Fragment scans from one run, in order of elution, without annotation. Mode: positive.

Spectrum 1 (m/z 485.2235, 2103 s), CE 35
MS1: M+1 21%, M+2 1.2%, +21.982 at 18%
strong (>30%): 304.0740 324.3043 354.0563 468.3001 477.2967
medium (5-30%): 146.8978 228.8648 242.0701 294.1824 305.2840 310.1799 313.9278 321.7806 340.3132 348.1710 354.9926 389.4564 397.8100 404.0770 405.1592 408.2009 420.8554 422.4476 427.1536 432.9544 450.4845 456.1516

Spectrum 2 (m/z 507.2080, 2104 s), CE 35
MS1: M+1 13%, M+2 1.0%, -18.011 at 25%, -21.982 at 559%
strong (>30%): 331.2845 489.2626
medium (5-30%): 345.1578 453.2423 458.4115 464.1267 471.2309
weak (<5%): 237.1384 282.2584 309.9847 340.9419 359.1678 360.2717 361.2303 391.0023 392.2376 395.2765 409.3021 426.0078 429.4821 459.1702 466.9348

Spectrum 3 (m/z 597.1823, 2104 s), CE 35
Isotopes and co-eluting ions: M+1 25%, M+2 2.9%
strong (>30%): 460.1592 526.2195 562.1078 580.0340
medium (5-30%): 459.0449 477.2562 478.1636 484.2541 544.2520
weak (<5%): 227.1302 259.1231 308.1340 363.0904 429.2151 469.3093 483.3459 514.2044 578.9648

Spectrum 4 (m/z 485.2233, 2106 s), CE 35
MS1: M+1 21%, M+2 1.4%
strong (>30%): 323.9491 354.1277 468.2494
medium (5-30%): 146.8687 152.0347 171.8222 179.2054 209.0002 285.0076 287.9202 304.2658 309.8524 321.1072 322.1354 322.8877 335.4000 339.3366 353.2973 365.3490 404.7927 420.2267 423.0669 426.7613 442.1684 443.2821 444.8002 450.2746 456.2747 458.0514
weak (<5%): 286.1743 363.4306 424.4263

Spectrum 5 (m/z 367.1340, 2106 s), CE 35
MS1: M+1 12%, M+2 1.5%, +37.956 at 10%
strong (>30%): 237.1675 330.3789 348.3697 349.2928
medium (5-30%): 253.2648 312.3655 321.2173 331.3423 350.1895 357.9278
weak (<5%): 190.8166 227.0324 257.2089 265.0119 286.0292 293.1666 302.7825 304.2147 305.2685 313.3635 335.0350 338.0419 339.1574 359.2960

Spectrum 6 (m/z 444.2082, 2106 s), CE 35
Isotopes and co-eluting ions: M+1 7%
strong (>30%): 320.7952 338.9395 426.2427
medium (5-30%): 144.8927 163.1465 266.2735 282.1783 414.0545 417.0846 427.2158
weak (<5%): 296.8770 377.0520 382.2057 408.9357 424.1775

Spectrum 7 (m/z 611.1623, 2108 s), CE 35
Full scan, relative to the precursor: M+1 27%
strong (>30%): 449.1423
medium (5-30%): 287.1058 473.2355 575.3254 593.1519
weak (<5%): 491.1976 527.1752 545.2202

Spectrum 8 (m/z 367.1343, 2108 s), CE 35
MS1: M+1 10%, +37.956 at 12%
strong (>30%): 237.1502 348.4324 349.2812
medium (5-30%): 281.1134 312.3228 320.7368 330.3041 357.8376
weak (<5%): 182.0623 217.1790 225.1130 231.0144 236.0560 247.2141 266.0095 299.7034 303.1034 306.2560 321.3732 323.2025 334.9603 339.3407 353.3521 358.8796

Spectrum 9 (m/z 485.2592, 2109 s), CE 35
strong (>30%): 146.9180 309.0005 320.9028 338.9702 353.1567
medium (5-30%): 144.8901 162.9906 191.1361 306.1381 323.0408 335.4047 367.0981 439.1675 449.0096 457.3199 466.6901 467.3747 471.4130 476.4001
weak (<5%): 173.0857 303.0359 321.9453 340.9874 385.2054 453.0763

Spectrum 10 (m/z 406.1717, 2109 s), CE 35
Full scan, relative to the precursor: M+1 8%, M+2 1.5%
strong (>30%): 258.7880 294.9789 362.2505 388.0389
medium (5-30%): 240.9055 244.1393 274.2618 285.1340 301.2670 361.2776 374.2358 394.8413 396.6662
weak (<5%): 152.8804 184.1310 197.0114 205.1879 219.8445 245.1568 269.9824 276.1323 298.6775 309.3102 324.7231 332.3743 358.2517 360.1093 364.2942 371.1800 375.3546

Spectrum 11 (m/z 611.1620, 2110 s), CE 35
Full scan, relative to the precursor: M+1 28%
strong (>30%): 449.1768
medium (5-30%): 287.1287 593.2773
weak (<5%): 473.2261 575.1176

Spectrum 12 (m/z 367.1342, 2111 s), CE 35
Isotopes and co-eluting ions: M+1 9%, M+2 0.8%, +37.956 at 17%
strong (>30%): 237.1541 348.2959 349.1957
medium (5-30%): 232.8371 254.2920 297.1916 305.7088 312.3426 319.3152 330.2936 350.3227 351.8194 357.9271
weak (<5%): 148.1020 152.1078 193.0239 195.1757 198.9973 218.2571 227.2423 245.1138 251.0084 281.0861 303.2713 318.2538 321.1083 325.1223 328.1201 331.3524 343.8677 345.0780 358.6710

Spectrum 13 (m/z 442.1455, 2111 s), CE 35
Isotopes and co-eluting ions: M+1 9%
strong (>30%): 424.1789
medium (5-30%): 425.3075
weak (<5%): 310.0008

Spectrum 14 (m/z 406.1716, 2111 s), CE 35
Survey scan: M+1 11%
strong (>30%): 258.9214 294.9178 362.3134
medium (5-30%): 223.0462 285.2714 298.9270 301.2296 320.2580 375.2409 387.3069 388.2060
weak (<5%): 181.1400 243.2162 244.0658 258.2720 270.0323 271.9630 316.9778 317.7782 335.1140 360.1243 363.3394 376.1683 383.6938 389.0795 392.4743 396.7967

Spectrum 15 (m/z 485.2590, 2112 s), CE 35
strong (>30%): 146.9619 309.0156 320.8724 338.9334 467.2072
medium (5-30%): 162.9173 191.0099 287.0909 302.9318 305.0411 322.1546 322.9691 351.2523 353.1490 396.1555 439.0384 449.4007 455.4147 468.4441 476.9631
weak (<5%): 258.9538 291.2329 334.3478 335.0385 397.0399 413.4208

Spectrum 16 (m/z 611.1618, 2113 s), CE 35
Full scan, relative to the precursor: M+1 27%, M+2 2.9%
strong (>30%): 449.1019
medium (5-30%): 287.1569 593.2692
weak (<5%): 575.1306

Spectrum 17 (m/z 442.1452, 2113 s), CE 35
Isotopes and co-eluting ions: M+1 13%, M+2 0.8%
strong (>30%): 424.1991
medium (5-30%): 425.2536

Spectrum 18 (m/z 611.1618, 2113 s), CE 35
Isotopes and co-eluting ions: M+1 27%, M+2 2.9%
strong (>30%): 449.1600 450.1621
medium (5-30%): 287.0734 288.1747 593.1193 594.2067
weak (<5%): 431.2222 473.1006 474.2255 576.3954

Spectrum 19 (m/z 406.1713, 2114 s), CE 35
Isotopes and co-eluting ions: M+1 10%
strong (>30%): 294.8901 301.1836 362.2564
medium (5-30%): 244.0593 258.9179 285.1176 302.0608 319.9637 335.2269 360.2996 361.1600 364.1933 388.1718
weak (<5%): 132.9186 276.2545 277.0746 285.9116 289.3405 317.7234 327.9696 336.2108 371.1778 379.3989 387.3499 389.4469 393.8053 396.8992

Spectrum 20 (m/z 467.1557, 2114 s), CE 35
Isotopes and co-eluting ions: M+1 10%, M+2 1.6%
strong (>30%): 305.2810 413.0734 444.1646 449.2953
medium (5-30%): 286.2246 289.9609 290.9321 299.2196 334.1085 344.0778 347.0011 374.8922 376.8825 395.0511 407.0310 414.9424 435.5111 444.7727

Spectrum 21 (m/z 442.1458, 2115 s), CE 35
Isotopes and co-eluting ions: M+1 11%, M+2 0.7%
strong (>30%): 424.1940
medium (5-30%): 425.2128

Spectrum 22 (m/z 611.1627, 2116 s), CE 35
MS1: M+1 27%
strong (>30%): 449.1237 450.1982
medium (5-30%): 287.0404 288.1074 593.1810 594.2413
weak (<5%): 431.2133 473.0929 474.1368

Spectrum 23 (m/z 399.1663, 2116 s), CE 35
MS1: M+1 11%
strong (>30%): 162.9578 237.1184
medium (5-30%): 131.0387 201.1235 219.0326 245.2495 334.8922 353.3206 354.4346 380.3065 381.0386
weak (<5%): 161.2032 191.1256 204.9498 255.2265 277.0827 284.3058 314.9317 340.8817 349.0630 355.4213 370.7486 382.2688

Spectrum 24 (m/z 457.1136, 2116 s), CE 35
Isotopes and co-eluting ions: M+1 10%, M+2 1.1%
strong (>30%): 439.1909
weak (<5%): 359.2355

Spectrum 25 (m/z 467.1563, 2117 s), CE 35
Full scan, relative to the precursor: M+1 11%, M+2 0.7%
strong (>30%): 287.1094 290.9366 367.3228 423.1633 444.3136 449.4002 450.3246 458.1288
medium (5-30%): 214.8985 248.1323 305.2603 313.9814 321.3684 335.1171 374.0988 416.9698 445.7421

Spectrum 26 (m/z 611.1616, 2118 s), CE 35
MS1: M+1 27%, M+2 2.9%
strong (>30%): 449.0733 450.1362
medium (5-30%): 287.1146 288.1522 594.2404
weak (<5%): 473.2732 474.2843 576.3760 593.1841

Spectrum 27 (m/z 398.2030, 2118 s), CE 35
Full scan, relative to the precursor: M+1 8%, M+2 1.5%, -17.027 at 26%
strong (>30%): 282.2180 294.9991 380.2950
medium (5-30%): 156.9802 188.0258 200.9104 217.0623 229.2756 235.1253 259.1142 266.2525 271.2603 293.1435 309.2364 316.0896 325.6664 352.3883 353.1448 357.1543 359.2267 362.9439 367.4170 381.2865
weak (<5%): 272.0667 317.1722 334.8317

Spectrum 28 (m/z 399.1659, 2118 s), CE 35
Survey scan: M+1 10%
strong (>30%): 162.9904 237.0999
medium (5-30%): 130.9221 201.0228 219.0049 380.4243 381.2796
weak (<5%): 148.0373 184.0220 205.1272 249.0128 295.7785 355.3656 382.1417 387.1822 390.8371

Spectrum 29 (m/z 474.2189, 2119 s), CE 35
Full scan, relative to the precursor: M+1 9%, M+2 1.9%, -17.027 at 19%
strong (>30%): 298.1224 320.9682 326.6826 339.0154 352.2958 430.3466 431.4467 455.3997 456.1538
medium (5-30%): 226.0448 233.0200 243.1144 254.1147 267.1142 283.9754 306.1502 342.1170 396.7011 426.3214 428.1637 450.7753 465.2403

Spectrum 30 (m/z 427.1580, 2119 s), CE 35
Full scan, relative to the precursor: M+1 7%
strong (>30%): 295.1933
medium (5-30%): 282.2084
weak (<5%): 149.9989 408.1794 409.3226

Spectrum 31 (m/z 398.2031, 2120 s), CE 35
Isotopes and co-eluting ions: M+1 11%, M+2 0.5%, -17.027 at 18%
strong (>30%): 258.8679 294.9672 380.3808
medium (5-30%): 197.1025 201.1004 254.1240 266.1436 274.1919 283.1648 296.0709 307.1375 311.1804 311.8834 318.7719 319.9414 326.3926 334.2150 335.0813 342.1678 343.0120 354.2814 357.0323 362.7602 369.2967 371.2299 374.8345 376.7015 379.2574 382.9145 389.6613

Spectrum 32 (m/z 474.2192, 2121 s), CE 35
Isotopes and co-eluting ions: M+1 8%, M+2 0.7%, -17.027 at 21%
strong (>30%): 320.7276 338.8464 345.1837 430.1346 456.2750 456.9333
medium (5-30%): 159.0936 233.1450 246.2376 288.2712 298.1446 300.1852 302.1752 312.2798 327.3137 330.0656 342.3914 357.0130 358.2815 359.2689 362.9358 369.0826 378.2055 385.4413 388.2942 395.4042 413.2914 429.1978 455.3904

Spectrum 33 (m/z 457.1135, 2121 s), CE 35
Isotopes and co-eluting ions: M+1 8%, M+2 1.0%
strong (>30%): 439.1814
weak (<5%): 359.2800

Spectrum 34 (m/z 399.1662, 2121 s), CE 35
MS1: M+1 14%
strong (>30%): 163.0353 237.0678
medium (5-30%): 130.9680 147.9591 201.0572 219.0873 294.9440 335.0166 380.2921 381.2227
weak (<5%): 161.1691 204.9078 295.9338 317.1733 353.1582 364.0807 382.2293

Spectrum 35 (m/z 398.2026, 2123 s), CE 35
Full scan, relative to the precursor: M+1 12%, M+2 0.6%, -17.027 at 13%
strong (>30%): 294.9518
medium (5-30%): 114.9387 183.0439 218.8987 258.7910 282.2577 292.7011 317.2280 335.2169 356.9370 363.0179 374.8722 380.1416 381.0454
weak (<5%): 127.0190 201.2204 229.2135 231.1606 248.8148 285.2734 308.3814 353.3198 360.0454 373.1036 386.7448

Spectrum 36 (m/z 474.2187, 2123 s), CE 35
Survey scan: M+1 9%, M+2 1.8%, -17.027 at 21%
strong (>30%): 312.3833 327.2246 338.9666 342.1721 456.4040
medium (5-30%): 149.0893 200.9737 269.9400 310.0551 345.1524 358.1235 374.1577 377.3944 384.3024 407.8654 412.3257 444.6507 457.0329

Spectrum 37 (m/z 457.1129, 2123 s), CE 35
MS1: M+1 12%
strong (>30%): 439.1581
weak (<5%): 359.2836

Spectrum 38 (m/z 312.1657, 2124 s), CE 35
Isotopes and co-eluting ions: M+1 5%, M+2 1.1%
strong (>30%): 295.0253
medium (5-30%): 162.9621 294.3203
weak (<5%): 266.1262 302.9848

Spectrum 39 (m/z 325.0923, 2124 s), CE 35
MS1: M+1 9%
strong (>30%): 162.9264 268.1411
medium (5-30%): 269.1992
weak (<5%): 212.0419 307.1436

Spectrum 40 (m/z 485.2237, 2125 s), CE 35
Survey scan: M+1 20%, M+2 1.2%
strong (>30%): 146.9347 305.0429 308.8183 353.1474 400.9698 467.3398
medium (5-30%): 222.0099 255.1606 295.2402 302.2212 310.3213 338.9434 356.0556 361.4260 369.6663 393.2051 394.9068 396.1513 397.3883 399.4568 400.1886 409.3750 410.1304 439.3402 441.0547 451.3243 455.3314 466.1478 476.0005 477.7013

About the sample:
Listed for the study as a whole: Petroselinum crispum, blank sample
MS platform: LTQ-FT (Thermo Fisher Scientific)
This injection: organism: Petroselinum crispum; tissue: shoot; treatment: cultivation shelf grown, 34S labeled; cultivar: Paramount
Project: LC-MS analysis of parsley
Repository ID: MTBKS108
